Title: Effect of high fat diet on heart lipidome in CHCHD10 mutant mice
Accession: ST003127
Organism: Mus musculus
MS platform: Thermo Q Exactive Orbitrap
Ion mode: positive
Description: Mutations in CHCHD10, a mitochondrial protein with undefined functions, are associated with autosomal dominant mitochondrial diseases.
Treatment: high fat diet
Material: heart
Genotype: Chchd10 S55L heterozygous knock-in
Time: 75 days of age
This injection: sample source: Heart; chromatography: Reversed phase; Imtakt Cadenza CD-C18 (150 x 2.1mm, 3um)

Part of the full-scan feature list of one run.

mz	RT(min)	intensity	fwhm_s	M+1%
264.268	22.52	3.1e5	6	-
653.548	22.52	2.5e5	13	-
736.061	22.52	2.4e5	52	-
1058.818	22.54	2.3e6	11	58
700.624	22.54	1.1e6	8	55
768.553	22.54	8.5e5	14	45
1075.841	22.54	6.8e5	8	95
1082.835	22.54	3.5e5	11	86
766.691	22.54	3.2e5	6	-
664.944	22.54	2.5e5	22	-
656.581	22.56	2.8e6	11	58
734.629	22.56	2.7e6	9	56
659.595	22.56	2.5e6	10	49
676.623	22.56	1.4e6	7	51
547.472	22.56	1.1e6	8	49
409.331	22.56	5.3e5	6	-
1106.835	22.56	5.2e5	8	62
720.686	22.56	5.2e5	7	53
752.674	22.56	4.4e5	9	-
778.690	22.56	4.2e5	8	-
792.705	22.56	3.9e5	6	-
991.789	22.56	2.6e5	9	-
714.586	22.56	2.5e5	20	-
798.639	22.58	4.5e6	8	56
573.487	22.58	4.5e6	10	43
816.705	22.58	2.6e6	19	-
832.702	22.58	1.5e6	10	48
858.718	22.58	1.2e6	15	68
916.709	22.58	5.3e5	11	51
781.613	22.58	4.3e5	6	-
782.616	22.58	4.0e5	7	-
806.569	22.58	3.7e5	39	55
361.273	22.58	3.5e5	8	-
882.718	22.58	3.1e5	13	-
813.618	22.58	2.7e5	19	-
728.651	22.58	2.6e5	12	-
1054.295	22.60	1.0e6	7	90
1006.782	22.60	7.2e5	10	55
1187.751	22.60	5.5e5	10	75
744.555	22.60	4.4e5	18	-
